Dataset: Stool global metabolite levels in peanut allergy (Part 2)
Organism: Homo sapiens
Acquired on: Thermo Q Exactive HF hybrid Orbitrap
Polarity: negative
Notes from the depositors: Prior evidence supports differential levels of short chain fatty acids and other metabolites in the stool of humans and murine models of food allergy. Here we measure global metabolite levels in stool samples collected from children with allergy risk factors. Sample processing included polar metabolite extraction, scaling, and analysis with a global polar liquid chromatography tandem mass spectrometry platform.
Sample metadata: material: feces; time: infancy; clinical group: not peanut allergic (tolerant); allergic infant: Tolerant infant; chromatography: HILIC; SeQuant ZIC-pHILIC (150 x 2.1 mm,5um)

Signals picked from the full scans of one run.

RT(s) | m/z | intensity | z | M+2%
1090 | 93.000 | 5.8e4 | - | -
1090 | 103.039 | 4.3e4 | - | -
1094 | 105.935 | 4.5e4 | - | -
1097 | 89.008 | 5.1e4 | - | -
1100 | 127.076 | 3.5e4 | - | -
1102 | 101.023 | 3.8e4 | - | -
1103 | 105.935 | 4.9e4 | - | -
1104 | 116.928 | 6.9e4 | - | -
1104 | 93.018 | 3.5e4 | - | -
1104 | 94.997 | 3.4e4 | - | -
1106 | 111.019 | 4.3e4 | - | -
1106 | 94.963 | 3.7e4 | - | -
1108 | 93.018 | 4.0e4 | - | -
1111 | 101.023 | 4.0e4 | - | -
1111 | 94.996 | 3.5e4 | - | -
1114 | 94.992 | 5.4e4 | - | -
1114 | 117.018 | 4.6e4 | - | -
1114 | 127.076 | 3.8e4 | - | -
1114 | 111.019 | 3.8e4 | - | -
1114 | 94.963 | 3.8e4 | - | -
1115 | 96.976 | 3.9e4 | - | -
1118 | 140.965 | 1.2e5 | - | -
1118 | 101.023 | 3.8e4 | - | -
1118 | 94.963 | 3.5e4 | - | -
1119 | 246.930 | 7.1e4 | 1 | -
1122 | 89.038 | 4.4e4 | - | -
1123 | 228.932 | 1.5e5 | - | -
1123 | 222.914 | 1.1e5 | - | -
1123 | 180.958 | 9.8e4 | - | -
1123 | 294.903 | 6.8e4 | - | -
1123 | 334.896 | 4.3e4 | - | -
1123 | 288.886 | 3.9e4 | - | -
1125 | 247.912 | 3.8e4 | - | -
1128 | 312.902 | 3.5e4 | - | -
1131 | 89.008 | 5.4e4 | - | -
1131 | 328.879 | 4.3e4 | - | -
1131 | 94.963 | 4.0e4 | - | -
1131 | 262.907 | 3.7e4 | - | -
1134 | 96.976 | 3.5e4 | - | -
1139 | 101.023 | 3.8e4 | - | -
1140 | 89.008 | 4.7e4 | - | -
1140 | 94.963 | 4.0e4 | - | -
1140 | 116.928 | 3.7e4 | - | -
1140 | 103.039 | 3.6e4 | - | -
1140 | 96.976 | 3.6e4 | - | -
1143 | 91.039 | 7.3e4 | - | -
1144 | 172.957 | 1.8e5 | - | -
1144 | 93.018 | 3.7e4 | - | -
1146 | 105.935 | 5.4e4 | - | -
1147 | 89.039 | 5.8e4 | - | -
1147 | 94.996 | 3.9e4 | - | -
1147 | 127.076 | 3.5e4 | - | -
1148 | 96.976 | 4.9e4 | - | -
1148 | 128.035 | 3.6e4 | - | -
1150 | 270.959 | 3.4e4 | - | -
1154 | 101.023 | 4.6e4 | - | -
1156 | 145.129 | 5.2e4 | - | -
1156 | 89.009 | 4.0e4 | - | -
1156 | 145.067 | 3.9e4 | - | -
1158 | 357.027 | 4.8e4 | - | -
1158 | 164.071 | 3.7e4 | - | -
1158 | 128.035 | 3.5e4 | - | -
1159 | 185.090 | 1.5e5 | 1 | -
1159 | 230.075 | 9.0e4 | - | -
1159 | 313.186 | 8.9e4 | 1 | -
1159 | 91.039 | 8.3e4 | - | -
1159 | 251.062 | 7.3e4 | - | -
1159 | 219.066 | 5.6e4 | - | -
1159 | 285.038 | 4.1e4 | - | -
1159 | 75.008 | 3.8e4 | - | -
1159 | 319.063 | 3.6e4 | - | -
1160 | 121.029 | 1.8e5 | - | -
1160 | 157.123 | 1.7e5 | - | -
1160 | 229.080 | 1.5e5 | 1 | -
1160 | 153.112 | 1.2e5 | - | -
1161 | 203.088 | 6.3e4 | - | -
1161 | 89.008 | 5.9e4 | - | -
1161 | 129.055 | 5.1e4 | - | -
1161 | 143.071 | 4.9e4 | - | -
1161 | 94.963 | 4.2e4 | - | -
1162 | 254.981 | 1.8e5 | 1 | 5
1164 | 143.107 | 1.8e5 | 1 | -
1164 | 291.055 | 6.4e4 | - | -
1164 | 89.039 | 5.8e4 | - | -
1164 | 199.170 | 5.6e4 | - | -
1164 | 111.019 | 5.2e4 | - | -
1164 | 115.039 | 3.7e4 | - | -
1165 | 94.996 | 3.9e4 | - | -
1166 | 94.992 | 7.6e4 | - | -
1167 | 74.990 | 6.4e4 | - | -
1167 | 101.023 | 3.7e4 | - | -
1170 | 121.029 | 1.6e5 | - | -
1170 | 117.018 | 5.5e4 | - | -
1170 | 87.008 | 5.2e4 | - | -
1174 | 102.055 | 5.3e4 | - | -
1175 | 103.039 | 3.7e4 | - | -
1176 | 117.018 | 4.6e4 | - | -
1180 | 96.976 | 4.3e4 | - | -
1183 | 101.023 | 3.8e4 | - | -
1184 | 93.018 | 4.2e4 | - | -
1185 | 91.039 | 7.2e4 | - | -
1185 | 89.008 | 5.5e4 | - | -
1189 | 105.935 | 4.7e4 | - | -
1189 | 94.962 | 4.1e4 | - | -
1192 | 89.039 | 5.3e4 | - | -
1193 | 94.992 | 9.3e4 | - | -
1193 | 94.963 | 3.7e4 | - | -
1193 | 96.976 | 3.6e4 | - | -
1198 | 117.018 | 3.9e4 | - | -
1200 | 94.992 | 9.1e4 | - | -
1200 | 101.023 | 3.9e4 | - | -
1201 | 89.038 | 5.3e4 | - | -
1201 | 96.976 | 4.6e4 | - | -
1205 | 89.008 | 5.4e4 | - | -
1205 | 94.963 | 4.0e4 | - | -
1208 | 145.098 | 1.4e5 | - | -
1209 | 91.039 | 6.8e4 | - | -
1209 | 164.071 | 3.5e4 | - | -
1210 | 105.935 | 4.5e4 | - | -
1210 | 93.018 | 3.5e4 | - | -
1211 | 94.963 | 3.6e4 | - | -
1211 | 128.035 | 3.4e4 | - | -
1215 | 129.055 | 4.3e4 | - | -
1216 | 121.029 | 1.6e5 | - | -
1216 | 89.038 | 5.2e4 | - | -
1219 | 89.039 | 5.6e4 | - | -
1219 | 195.086 | 4.6e4 | - | -
1220 | 94.996 | 3.6e4 | - | -
1222 | 96.959 | 4.2e4 | - | -
1223 | 103.039 | 3.5e4 | - | -
1224 | 117.018 | 4.4e4 | - | -
1226 | 89.008 | 5.2e4 | - | -
1226 | 101.023 | 4.2e4 | - | -
1227 | 91.039 | 7.0e4 | - | -
1227 | 105.935 | 5.1e4 | - | -
1227 | 93.018 | 3.6e4 | - | -
1228 | 140.965 | 1.2e5 | - | -
1228 | 143.071 | 4.5e4 | - | -
1229 | 89.039 | 5.6e4 | - | -
1231 | 89.008 | 4.5e4 | - | -
1231 | 94.996 | 3.4e4 | - | -
1233 | 96.976 | 4.9e4 | - | -
1233 | 111.019 | 4.1e4 | - | -
1233 | 115.039 | 3.6e4 | - | -
1235 | 89.038 | 5.6e4 | - | -
1235 | 116.928 | 3.4e4 | - | -
1236 | 93.018 | 3.8e4 | - | -
1237 | 101.023 | 3.5e4 | - | -
1240 | 129.055 | 4.0e4 | - | -
1241 | 91.039 | 8.0e4 | - | -
1241 | 96.976 | 3.9e4 | - | -
1241 | 96.959 | 3.9e4 | - | -
1241 | 103.039 | 3.7e4 | - | -
1242 | 75.008 | 3.7e4 | - | -
1242 | 128.035 | 3.5e4 | - | -
1243 | 94.992 | 1.1e5 | - | -
1243 | 105.935 | 4.3e4 | - | -
1245 | 111.019 | 4.3e4 | - | -
1245 | 93.018 | 3.9e4 | - | -
1246 | 74.990 | 5.4e4 | - | -
1247 | 94.963 | 3.5e4 | - | -
1249 | 96.976 | 4.4e4 | - | -
1252 | 101.023 | 4.1e4 | - | -
1252 | 145.098 | 4.0e4 | - | -
1254 | 121.029 | 1.6e5 | - | -
1256 | 89.039 | 5.7e4 | - | -
1258 | 93.018 | 4.1e4 | - | -
1258 | 103.039 | 3.5e4 | - | -
1260 | 128.034 | 3.6e4 | - | -
1264 | 117.018 | 4.9e4 | - | -
1266 | 300.894 | 3.7e4 | - | -
1267 | 129.055 | 4.7e4 | - | -
1267 | 102.055 | 4.1e4 | - | -
1267 | 143.071 | 3.8e4 | - | -
1270 | 105.935 | 3.8e4 | - | -
1270 | 89.009 | 3.5e4 | - | -
1273 | 89.039 | 5.2e4 | - | -
1276 | 96.976 | 3.9e4 | - | -
1276 | 101.023 | 3.7e4 | - | -
1280 | 94.963 | 3.7e4 | - | -
1282 | 140.965 | 1.3e5 | - | -
1282 | 96.959 | 3.6e4 | - | -
1286 | 89.038 | 5.5e4 | - | -
1290 | 140.965 | 1.5e5 | - | -
1290 | 89.008 | 5.7e4 | - | -
1290 | 111.019 | 4.3e4 | - | -
1294 | 96.959 | 3.8e4 | - | -
1295 | 121.029 | 1.5e5 | 1 | -
1296 | 134.960 | 8.6e4 | - | -
1296 | 312.902 | 4.7e4 | - | -
1300 | 128.035 | 3.5e4 | - | -
1302 | 102.055 | 3.7e4 | - | -
1304 | 96.976 | 3.5e4 | - | -
1307 | 89.039 | 5.9e4 | - | -
1311 | 280.898 | 3.8e4 | - | -
1311 | 111.019 | 3.5e4 | - | -
1312 | 103.039 | 3.5e4 | - | -
1313 | 222.914 | 1.3e5 | - | -
1313 | 117.018 | 4.3e4 | - | -
1315 | 94.963 | 3.9e4 | - | -
1317 | 96.976 | 4.3e4 | - | -
1320 | 93.018 | 3.9e4 | - | -
1323 | 94.963 | 3.5e4 | - | -
1324 | 111.019 | 3.6e4 | - | -
1325 | 89.008 | 5.8e4 | - | -
1325 | 105.935 | 4.3e4 | - | -
1328 | 101.023 | 3.9e4 | - | -
1330 | 102.055 | 4.3e4 | - | -
1330 | 143.071 | 3.6e4 | - | -
1334 | 89.038 | 5.3e4 | - | -
1334 | 129.055 | 4.1e4 | - | -
1334 | 93.018 | 3.7e4 | - | -
1336 | 102.055 | 3.5e4 | - | -
1338 | 89.008 | 5.7e4 | - | -
1340 | 117.019 | 4.0e4 | - | -
1342 | 96.976 | 4.0e4 | - | -
1349 | 288.887 | 5.1e4 | - | -
1350 | 102.055 | 4.2e4 | - | -
1351 | 96.976 | 4.5e4 | - | -
1353 | 246.930 | 8.5e4 | - | -
1353 | 89.038 | 4.7e4 | - | -
1353 | 111.019 | 4.3e4 | - | -
1353 | 102.055 | 3.9e4 | - | -
1354 | 117.018 | 4.7e4 | - | -
1354 | 129.055 | 4.5e4 | - | -
1357 | 91.039 | 8.0e4 | - | -
1359 | 105.935 | 4.4e4 | - | -
1359 | 103.039 | 3.6e4 | - | -
1359 | 94.963 | 3.6e4 | - | -
1366 | 122.967 | 1.7e5 | - | -
1367 | 89.008 | 5.5e4 | - | -
1368 | 102.055 | 4.2e4 | - | -
1369 | 94.996 | 3.4e4 | - | -
1374 | 128.035 | 4.0e4 | - | -
1376 | 115.076 | 1.0e5 | - | -
1376 | 91.039 | 7.5e4 | - | -
1377 | 89.008 | 6.2e4 | - | -
1377 | 93.018 | 4.6e4 | - | -
1381 | 122.967 | 1.8e5 | - | -
1383 | 89.039 | 5.5e4 | - | -
1384 | 93.000 | 7.3e4 | - | -
1385 | 134.960 | 8.7e4 | - | -
1385 | 101.023 | 3.6e4 | - | -
1388 | 117.018 | 4.3e4 | - | -
1389 | 143.107 | 1.3e5 | - | -
1389 | 115.039 | 3.5e4 | - | -
1389 | 255.900 | 3.5e4 | - | -
1391 | 96.976 | 3.8e4 | - | -
1393 | 247.912 | 5.9e4 | - | -
1395 | 102.055 | 4.0e4 | - | -
1396 | 180.958 | 1.2e5 | - | -
1396 | 227.915 | 3.7e4 | 2 | -
1397 | 101.023 | 3.5e4 | - | -
1397 | 94.963 | 3.5e4 | - | -
1400 | 117.019 | 3.6e4 | - | -
1402 | 92.021 | 8.0e4 | - | -
1405 | 89.008 | 6.0e4 | - | -
1405 | 105.935 | 4.2e4 | - | -
1405 | 94.963 | 3.7e4 | - | -
1409 | 101.023 | 3.7e4 | - | -
1410 | 89.039 | 5.6e4 | - | -
1410 | 102.055 | 3.8e4 | - | -
1412 | 101.060 | 7.4e4 | - | -
1413 | 117.019 | 5.1e4 | - | -
1413 | 96.976 | 3.4e4 | - | -
1414 | 91.039 | 8.2e4 | - | -
1414 | 103.039 | 3.5e4 | - | -
1416 | 89.038 | 6.1e4 | - | -
1416 | 96.959 | 4.1e4 | - | -
1417 | 94.996 | 3.4e4 | - | -
1420 | 93.018 | 3.7e4 | - | -
1420 | 115.039 | 3.4e4 | - | -
1421 | 140.965 | 1.4e5 | - | -
1423 | 101.023 | 4.1e4 | - | -
1425 | 128.035 | 3.7e4 | - | -
1427 | 121.029 | 1.8e5 | - | -
1427 | 134.960 | 8.4e4 | - | -
1427 | 102.055 | 3.9e4 | - | -
1430 | 94.996 | 3.5e4 | - | -
1431 | 105.935 | 4.2e4 | - | -
1434 | 101.060 | 7.2e4 | - | -
1435 | 93.018 | 3.5e4 | - | -
1436 | 101.023 | 3.8e4 | - | -
1438 | 93.000 | 7.4e4 | - | -
1443 | 117.018 | 5.1e4 | - | -
1444 | 93.018 | 4.0e4 | - | -
1445 | 101.023 | 3.8e4 | - | -
1447 | 91.039 | 8.1e4 | - | -
1447 | 129.055 | 5.3e4 | - | -
1447 | 96.976 | 3.8e4 | - | -
1447 | 94.963 | 3.6e4 | - | -
1451 | 89.038 | 6.1e4 | - | -
1452 | 93.000 | 7.7e4 | - | -
1452 | 102.055 | 3.6e4 | - | -
1457 | 101.023 | 3.8e4 | - | -
1460 | 89.008 | 5.4e4 | - | -
1461 | 96.976 | 3.8e4 | - | -
1463 | 105.935 | 4.2e4 | - | -
1464 | 89.008 | 6.3e4 | - | -
1464 | 129.055 | 4.2e4 | - | -
1464 | 93.018 | 3.7e4 | - | -
1465 | 96.959 | 3.5e4 | - | -
1468 | 101.023 | 4.2e4 | - | -
1470 | 96.969 | 1.3e5 | - | -
1470 | 93.018 | 3.9e4 | - | -
1474 | 89.039 | 6.3e4 | - | -
1478 | 93.000 | 8.0e4 | - | -
1478 | 102.055 | 4.1e4 | - | -
1478 | 101.023 | 3.9e4 | - | -
1480 | 161.045 | 4.4e4 | - | -
1480 | 111.019 | 3.5e4 | - | -
1480 | 96.959 | 3.4e4 | - | -
1481 | 89.008 | 6.5e4 | - | -
1482 | 94.963 | 4.1e4 | - | -
1485 | 95.979 | 7.2e4 | - | -
1486 | 87.008 | 5.2e4 | - | -
1487 | 91.039 | 8.5e4 | - | -
1487 | 262.907 | 5.2e4 | - | -
1490 | 122.967 | 2.1e5 | - | -
1495 | 115.039 | 3.6e4 | - | -
1496 | 117.019 | 5.4e4 | - | -
1498 | 89.039 | 6.5e4 | - | -
1498 | 93.018 | 4.5e4 | - | -
1500 | 300.894 | 4.6e4 | 2 | -
1500 | 333.880 | 3.5e4 | - | -
1503 | 94.962 | 3.6e4 | - | -
1503 | 103.039 | 3.6e4 | - | -
1504 | 102.055 | 4.5e4 | - | -
1504 | 111.019 | 3.5e4 | - | -
1506 | 101.003 | 3.6e4 | - | -
1506 | 91.037 | 3.5e4 | - | -
1507 | 105.935 | 4.4e4 | - | -
1507 | 96.976 | 3.8e4 | - | -
1507 | 115.039 | 3.7e4 | - | -
1511 | 89.038 | 7.1e4 | - | -
1511 | 101.023 | 3.8e4 | - | -
1512 | 328.879 | 5.9e4 | - | -
1513 | 93.018 | 4.3e4 | - | -
1513 | 94.963 | 3.8e4 | - | -
1514 | 130.086 | 2.0e5 | - | -
1516 | 89.008 | 6.6e4 | - | -
1516 | 105.935 | 3.9e4 | - | -
1516 | 128.035 | 3.7e4 | - | -
1518 | 89.038 | 6.8e4 | - | -
1518 | 394.851 | 5.0e4 | - | -
1518 | 96.976 | 3.8e4 | - | -
1520 | 101.002 | 4.0e4 | - | -
1521 | 101.980 | 4.4e4 | - | -
1522 | 102.055 | 3.9e4 | - | -
1522 | 92.033 | 3.5e4 | - | -
1525 | 80.011 | 1.2e5 | - | -
1526 | 250.920 | 4.8e4 | - | -
1526 | 96.987 | 3.4e4 | - | -
1527 | 89.039 | 6.0e4 | - | -
1527 | 105.935 | 3.7e4 | - | -
1529 | 129.055 | 5.3e4 | - | -
1529 | 100.967 | 4.8e4 | - | -
1531 | 101.003 | 4.7e4 | - | -
1531 | 101.023 | 3.9e4 | - | -
1531 | 115.039 | 3.7e4 | - | -
1533 | 311.891 | 4.9e4 | - | -
1533 | 103.039 | 4.3e4 | - | -
1533 | 92.033 | 3.5e4 | - | -
1537 | 89.039 | 4.0e4 | - | -
1539 | 303.902 | 5.8e4 | 2 | -
1542 | 93.018 | 4.2e4 | - | -
1542 | 103.039 | 3.8e4 | - | -
1543 | 140.977 | 6.4e4 | - | -
1543 | 128.034 | 4.1e4 | - | -
1544 | 356.885 | 5.5e4 | - | -
1545 | 291.895 | 9.2e4 | - | -
1545 | 91.039 | 8.3e4 | - | -
1545 | 117.018 | 4.4e4 | - | -
1545 | 98.024 | 3.7e4 | - | -
1545 | 164.071 | 3.5e4 | - | -
1547 | 89.038 | 8.0e4 | - | -
1547 | 91.036 | 3.8e4 | - | -
1547 | 389.870 | 3.6e4 | - | -
1547 | 131.071 | 3.5e4 | - | -
1548 | 397.859 | 4.7e4 | - | -
1548 | 102.055 | 4.1e4 | - | -
1549 | 93.000 | 8.3e4 | - | -
1549 | 336.888 | 5.6e4 | 1 | -
1549 | 172.957 | 5.3e4 | - | -
1549 | 96.976 | 3.8e4 | - | -
1551 | 101.023 | 4.5e4 | - | -
1551 | 101.980 | 4.5e4 | - | -
1551 | 128.034 | 4.2e4 | - | -
1553 | 105.935 | 4.9e4 | - | -
1554 | 91.039 | 8.9e4 | - | -
1556 | 95.979 | 6.7e4 | - | -
1557 | 364.873 | 5.4e4 | - | -
1557 | 96.976 | 3.8e4 | - | -
1558 | 344.877 | 7.2e4 | - | -
1558 | 101.003 | 6.6e4 | - | -
1558 | 283.906 | 4.6e4 | - | -
1558 | 417.855 | 4.3e4 | - | -
1559 | 101.060 | 5.0e4 | - | -
1559 | 92.033 | 4.1e4 | - | -
1559 | 102.055 | 3.6e4 | - | -
